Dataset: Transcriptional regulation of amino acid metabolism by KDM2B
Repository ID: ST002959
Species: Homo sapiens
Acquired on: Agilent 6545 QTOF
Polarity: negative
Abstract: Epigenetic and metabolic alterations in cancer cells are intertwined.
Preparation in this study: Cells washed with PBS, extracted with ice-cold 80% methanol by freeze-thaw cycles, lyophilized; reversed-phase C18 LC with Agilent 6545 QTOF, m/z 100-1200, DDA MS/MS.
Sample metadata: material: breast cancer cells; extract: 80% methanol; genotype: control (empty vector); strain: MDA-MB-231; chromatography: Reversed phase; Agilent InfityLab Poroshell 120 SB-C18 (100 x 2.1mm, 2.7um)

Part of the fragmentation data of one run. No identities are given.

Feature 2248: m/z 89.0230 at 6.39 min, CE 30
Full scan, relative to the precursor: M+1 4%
{"masses": [59.0125,63.6550,71.0123,71.6580,86.8146,89.0233], "heights": [1.8,1.7,2.1,2.8,1.7,100.0]}

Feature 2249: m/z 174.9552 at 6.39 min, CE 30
{"masses": [100.0068,101.0036,118.9648,146.9609,174.9556], "heights": [4.8,9.4,8.8,100.0,11.3]}

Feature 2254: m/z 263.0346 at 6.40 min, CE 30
{"masses": [115.0869,130.0153,131.0123,147.0437,164.0709,218.0310,219.0268,219.1499,244.0254,245.0229], "heights": [100.0,21.4,69.2,32.4,18.9,9.6,13.3,14.3,4.3,4.3]}

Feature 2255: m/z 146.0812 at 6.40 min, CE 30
{"masses": [51.7000,53.7392,54.5777,54.7802,56.6245,67.5998,70.6634,104.4678,107.6775,113.5015], "heights": [25.4,27.9,25.4,25.1,28.6,26.0,100.0,28.9,26.6,32.8]}

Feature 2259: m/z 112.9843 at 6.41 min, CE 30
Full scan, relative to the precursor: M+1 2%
{"masses": [68.9943,112.9837], "heights": [100.0,4.1]}

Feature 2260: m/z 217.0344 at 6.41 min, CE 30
{"masses": [59.0125,72.9337,86.0085,87.0052,112.9848,117.9656,122.0576,131.0123,155.0703,197.0032,199.0623,200.0194,217.0329], "heights": [2.3,2.1,7.5,6.2,2.7,1.8,2.1,2.1,2.1,3.3,2.4,3.0,100.0]}

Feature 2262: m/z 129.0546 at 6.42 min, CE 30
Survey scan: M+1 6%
{"masses": [57.5884,71.5127,129.0546], "heights": [54.2,100.0,54.4]}

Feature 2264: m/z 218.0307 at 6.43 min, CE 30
{"masses": [58.8978,68.9943,72.0863,86.0085,87.0051,101.0036,112.9837,130.0153,131.0123,155.0116,173.0248,184.1106,188.0223,200.0194,201.0159,207.9967,218.0311], "heights": [0.8,1.9,1.1,2.0,5.1,1.1,2.1,1.1,0.9,1.0,1.5,0.7,1.0,1.2,1.3,0.8,100.0]}

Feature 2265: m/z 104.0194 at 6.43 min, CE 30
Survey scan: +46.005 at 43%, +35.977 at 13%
{"masses": [52.2896,53.7034,62.4798,77.8499], "heights": [100.0,98.7,87.2,90.5]}

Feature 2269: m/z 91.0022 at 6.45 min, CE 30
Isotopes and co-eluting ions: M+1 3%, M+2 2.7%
{"masses": [70.4234], "heights": [100.0]}

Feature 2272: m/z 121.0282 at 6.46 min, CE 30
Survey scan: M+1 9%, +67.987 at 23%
{"masses": [57.3805,66.4254,70.2315,71.2553,72.0991,84.5284,107.7390,121.0279], "heights": [3.1,3.9,3.3,7.3,3.2,2.9,3.4,100.0]}

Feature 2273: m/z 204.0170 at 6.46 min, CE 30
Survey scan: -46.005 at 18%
{"masses": [130.0166,131.0122,157.0154,158.0108,159.0083,174.0224,175.0193], "heights": [24.5,24.2,15.1,98.8,100.0,9.3,5.9]}

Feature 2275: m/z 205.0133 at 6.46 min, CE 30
{"masses": [130.0168,131.0124,158.0109,159.0084,175.0193], "heights": [10.9,23.7,41.7,100.0,6.2]}

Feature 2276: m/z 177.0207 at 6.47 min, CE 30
{"masses": [78.9573,92.9947,100.0078,101.0035,113.0006,115.0190,131.0137,141.8673,146.0259,146.9610,158.9246,175.0040], "heights": [100.0,13.5,9.2,83.6,15.2,4.3,8.9,5.1,7.5,4.1,41.3,11.4]}

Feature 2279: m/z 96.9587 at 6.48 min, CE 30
{"masses": [78.9574,79.9558,96.9584], "heights": [54.4,4.8,100.0]}

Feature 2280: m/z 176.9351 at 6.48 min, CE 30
{"masses": [78.9574,92.9947,100.0078,101.0036,113.0008,115.0202,131.0137,146.0259,158.9248,175.0040,176.9346], "heights": [100.0,9.6,10.9,73.4,10.9,6.3,4.2,8.2,31.7,16.2,46.1]}

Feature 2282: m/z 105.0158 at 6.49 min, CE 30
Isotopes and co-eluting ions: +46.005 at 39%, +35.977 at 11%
{"masses": [58.9746,72.2992,75.0703,79.6993], "heights": [62.4,100.0,74.0,62.0]}

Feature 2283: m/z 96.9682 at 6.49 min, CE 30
{"masses": [78.9574,79.9555], "heights": [100.0,7.2]}

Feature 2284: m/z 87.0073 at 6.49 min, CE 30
{"masses": [55.3632,61.9723,64.5670,72.9296,87.0075], "heights": [27.7,31.7,30.1,35.9,100.0]}

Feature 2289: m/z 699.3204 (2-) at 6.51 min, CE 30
{"masses": [114.0182,131.0450,153.0300,198.0880,209.0934,380.1593,477.1766,485.2866,486.2936,495.1817,496.1864,681.3147,681.8040,713.3954,867.4340,868.4260,885.4471,886.4459], "heights": [24.7,27.9,14.5,57.7,40.7,90.2,44.1,82.6,16.8,100.0,16.1,28.5,18.2,30.7,73.2,19.6,28.5,15.2]}

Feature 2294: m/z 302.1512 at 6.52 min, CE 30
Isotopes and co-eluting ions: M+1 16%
{"masses": [74.0234,115.0869,116.0497,129.1020,155.0812,173.0917,174.0962,203.0833,258.1603,302.1501], "heights": [8.8,22.3,7.0,18.6,7.8,100.0,4.4,13.0,13.8,62.4]}

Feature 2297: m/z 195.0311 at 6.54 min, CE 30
{"masses": [61.0087,61.8988,66.0333,89.0035,106.8965,116.9994,130.9911,148.9823,152.0704,154.9915,160.8406,171.8799,174.9996,190.9991,193.0154], "heights": [13.9,7.0,9.1,38.8,6.8,27.4,100.0,11.1,12.1,13.1,99.0,7.7,11.7,15.7,21.2]}

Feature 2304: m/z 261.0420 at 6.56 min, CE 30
{"masses": [129.0198,130.0167,131.0123,217.0331,218.0310,243.0309,244.0256,261.0431], "heights": [28.3,100.0,65.4,15.5,25.9,12.1,8.8,8.5]}

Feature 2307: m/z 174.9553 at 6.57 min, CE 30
{"masses": [101.0039,118.9646,146.9609,174.9555], "heights": [6.5,10.5,100.0,14.1]}

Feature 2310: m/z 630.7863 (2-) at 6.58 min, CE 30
{"masses": [96.0082,109.0157,147.0438,164.0708,223.1203,226.1184,241.1298,244.0619,251.1264,452.1806,453.1876,494.2526,511.2718,549.1918,714.2753,715.2742,947.4237,964.4678], "heights": [27.2,19.0,15.8,93.4,16.2,28.8,100.0,22.8,14.6,42.7,11.8,15.4,19.3,23.2,44.5,12.0,13.5,10.7]}

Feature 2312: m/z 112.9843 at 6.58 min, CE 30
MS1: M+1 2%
{"masses": [68.9943,112.9837], "heights": [100.0,4.7]}

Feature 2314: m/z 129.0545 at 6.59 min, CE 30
{"masses": [58.0429,69.9138,81.0124,102.0466], "heights": [79.2,97.0,100.0,77.6]}

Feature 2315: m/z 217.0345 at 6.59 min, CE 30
{"masses": [72.9331,85.0467,86.0085,87.0059,111.0064,112.9848,130.0167,135.1487,167.0572,172.1046,199.0250,200.0194,217.0358], "heights": [2.0,1.5,3.4,6.0,1.6,2.8,3.2,1.4,1.7,2.3,2.0,2.2,100.0]}

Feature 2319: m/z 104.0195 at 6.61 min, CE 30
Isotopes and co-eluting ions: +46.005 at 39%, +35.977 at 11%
{"masses": [57.2356,63.8070,72.1182,91.0523], "heights": [81.6,79.2,85.0,100.0]}

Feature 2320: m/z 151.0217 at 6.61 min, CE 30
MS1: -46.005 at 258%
{"masses": [72.9331,104.0196,105.0157,131.0123,136.0172], "heights": [10.1,19.2,100.0,16.5,10.5]}

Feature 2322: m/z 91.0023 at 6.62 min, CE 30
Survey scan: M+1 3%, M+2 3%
{"masses": [57.2319,72.5008,79.6986,80.9336,84.2673], "heights": [75.2,100.0,78.9,96.0,85.7]}

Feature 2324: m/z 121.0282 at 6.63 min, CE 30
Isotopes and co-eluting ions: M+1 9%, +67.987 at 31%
{"masses": [60.6586,70.4206,121.0279], "heights": [4.4,17.2,100.0]}

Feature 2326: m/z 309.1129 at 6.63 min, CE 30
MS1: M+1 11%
{"masses": [124.0056,130.0856,150.0226,265.1234,309.1129], "heights": [4.7,3.8,87.8,7.6,100.0]}

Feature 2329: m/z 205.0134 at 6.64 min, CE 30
{"masses": [130.0166,131.0123,158.0108,159.0083,175.0193], "heights": [12.9,20.9,33.8,100.0,5.7]}

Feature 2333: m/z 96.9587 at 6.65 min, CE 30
{"masses": [78.9574,79.9555,96.9584], "heights": [55.2,4.6,100.0]}

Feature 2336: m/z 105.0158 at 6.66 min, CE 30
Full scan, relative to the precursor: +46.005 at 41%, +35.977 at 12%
{"masses": [53.5960,56.8344,69.3818,71.6258,77.3584,87.4953,95.8042,97.7226,105.0169], "heights": [40.1,34.3,43.1,100.0,43.6,49.0,48.6,42.1,62.0]}

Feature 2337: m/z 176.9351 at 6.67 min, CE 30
{"masses": [71.9443,78.9573,92.9944,100.0078,101.0035,113.0010,115.0202,131.0137,141.8673,146.0259,147.9630,158.9248,175.0038,176.9344], "heights": [4.8,100.0,19.0,10.1,75.5,16.7,7.4,9.4,9.1,5.7,4.6,42.7,17.1,50.8]}

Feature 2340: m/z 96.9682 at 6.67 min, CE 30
{"masses": [78.9574,79.9555], "heights": [100.0,9.5]}

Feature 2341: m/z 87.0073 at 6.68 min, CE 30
{"masses": [57.5917,65.8317,66.1301,78.5497,87.0075], "heights": [49.1,36.4,36.0,36.8,100.0]}

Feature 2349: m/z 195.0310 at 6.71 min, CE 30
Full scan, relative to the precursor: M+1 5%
{"masses": [61.0087,74.0234,76.0276,88.0075,89.0036,116.9982,130.0167,130.9910,151.0387,154.9915,160.8404,174.9996,190.9991,193.0154,195.0302], "heights": [24.9,10.4,6.8,7.8,36.1,26.3,6.6,100.0,7.9,7.1,90.9,14.5,9.7,18.4,18.3]}

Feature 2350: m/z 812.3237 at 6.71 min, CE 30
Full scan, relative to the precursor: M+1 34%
{"masses": [184.0727,256.1102,270.1271,273.0863,274.1208,290.1177,347.1374,348.1642,405.1933,459.2040,546.3222,550.6597,567.9841,680.2699,697.2943,764.4696,794.3056,812.3149], "heights": [100.0,58.0,41.5,42.2,37.4,37.9,91.9,48.5,83.9,95.4,35.4,37.7,37.5,46.2,76.3,44.3,52.5,84.1]}

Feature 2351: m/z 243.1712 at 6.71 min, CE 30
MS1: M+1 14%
{"masses": [87.0067,128.9948,130.0857,131.0891,146.9593,156.0474,174.9556,199.1822,200.1832,243.1710], "heights": [1.7,1.7,31.9,1.3,3.2,1.5,3.4,31.4,2.0,100.0]}

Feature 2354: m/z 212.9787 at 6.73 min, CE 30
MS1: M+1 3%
{"masses": [125.0959,157.8621,168.9888,192.9899], "heights": [4.0,4.9,100.0,8.8]}

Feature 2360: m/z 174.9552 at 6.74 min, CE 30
{"masses": [101.0038,118.9649,146.9593,174.9554], "heights": [6.5,9.8,100.0,10.6]}

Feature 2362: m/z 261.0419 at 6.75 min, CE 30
{"masses": [129.0198,130.0166,131.0123,217.0356,218.0309,243.0308,244.0291,261.0433], "heights": [25.9,100.0,65.7,17.0,29.5,11.0,7.4,9.7]}

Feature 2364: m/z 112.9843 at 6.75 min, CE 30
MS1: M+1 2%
{"masses": [68.9943,112.9848], "heights": [100.0,5.0]}

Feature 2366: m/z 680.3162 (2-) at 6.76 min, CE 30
{"masses": [107.8972,128.0344,153.0660,257.1591,309.1682,366.1867,495.2338,524.7570,531.9331,546.2737,552.2565,564.3170,567.2927,567.7907,568.2923,582.8020,674.6670,807.3964], "heights": [12.1,11.9,32.0,16.7,57.1,11.6,18.7,21.7,11.7,12.5,12.1,12.5,100.0,52.0,14.2,12.6,12.1,21.4]}

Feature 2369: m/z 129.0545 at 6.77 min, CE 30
{"masses": [52.5628,52.7873,55.4771,70.6133,71.5156,80.4236,83.7328,96.7252,110.4329,113.9732,118.5193,124.3468], "heights": [66.0,63.2,75.1,81.6,100.0,69.3,72.5,72.1,65.9,84.6,70.5,71.2]}

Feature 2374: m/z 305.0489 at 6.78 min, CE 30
{"masses": [130.0167,131.0123,154.9915,173.0279,174.0242,175.0188,243.0308,244.0293,262.0386,286.0413,287.0397,288.0317], "heights": [14.5,13.0,10.4,35.9,100.0,43.3,14.3,10.2,14.0,14.3,49.7,46.1]}

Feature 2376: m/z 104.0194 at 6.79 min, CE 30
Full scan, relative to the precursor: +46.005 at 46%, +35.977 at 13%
{"masses": [54.2359,58.6465,72.1153,81.1869,82.1120,94.0948], "heights": [65.5,70.1,100.0,68.8,62.8,67.4]}

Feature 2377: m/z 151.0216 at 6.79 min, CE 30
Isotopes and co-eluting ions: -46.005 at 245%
{"masses": [104.0196,105.0160,107.0486,126.8486,130.9924], "heights": [13.8,100.0,11.7,7.6,25.1]}

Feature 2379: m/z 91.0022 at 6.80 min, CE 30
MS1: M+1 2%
{"masses": [56.8247,63.4326,72.5020,74.9034], "heights": [79.9,84.7,100.0,80.2]}

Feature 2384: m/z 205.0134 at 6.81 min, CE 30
{"masses": [130.0166,131.0123,158.0109,159.0083,175.0193], "heights": [11.7,27.3,37.1,100.0,6.6]}

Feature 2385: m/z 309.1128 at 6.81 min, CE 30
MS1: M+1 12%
{"masses": [124.0056,130.0870,150.0226,265.1234,309.1129], "heights": [5.9,3.8,84.9,7.7,100.0]}

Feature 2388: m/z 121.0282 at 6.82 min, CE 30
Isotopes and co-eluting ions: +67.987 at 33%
{"masses": [50.5568,52.3226,87.7434,106.8587,121.0282], "heights": [4.7,4.9,4.4,4.9,100.0]}

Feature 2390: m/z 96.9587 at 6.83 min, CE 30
{"masses": [78.9574,79.9556,96.9584], "heights": [56.1,4.9,100.0]}

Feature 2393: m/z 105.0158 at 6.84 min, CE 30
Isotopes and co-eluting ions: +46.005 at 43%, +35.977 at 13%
{"masses": [69.7975,72.9319,84.3672,87.2829,97.2879], "heights": [82.4,100.0,72.6,72.9,82.5]}

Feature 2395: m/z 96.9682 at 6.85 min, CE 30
{"masses": [78.9574,79.9556], "heights": [100.0,9.7]}

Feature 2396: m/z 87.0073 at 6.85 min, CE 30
{"masses": [65.9058,69.2548,74.7738,84.1346,87.0075], "heights": [29.4,29.1,26.4,30.4,100.0]}

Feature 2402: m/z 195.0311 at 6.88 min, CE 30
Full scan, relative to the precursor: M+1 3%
{"masses": [61.0087,75.8832,89.0034,116.9982,119.0140,130.9911,151.0387,160.8403,164.8350,174.9974,190.9991,193.0154], "heights": [22.6,6.2,31.1,13.1,7.5,100.0,8.1,90.0,9.5,16.7,12.7,15.9]}
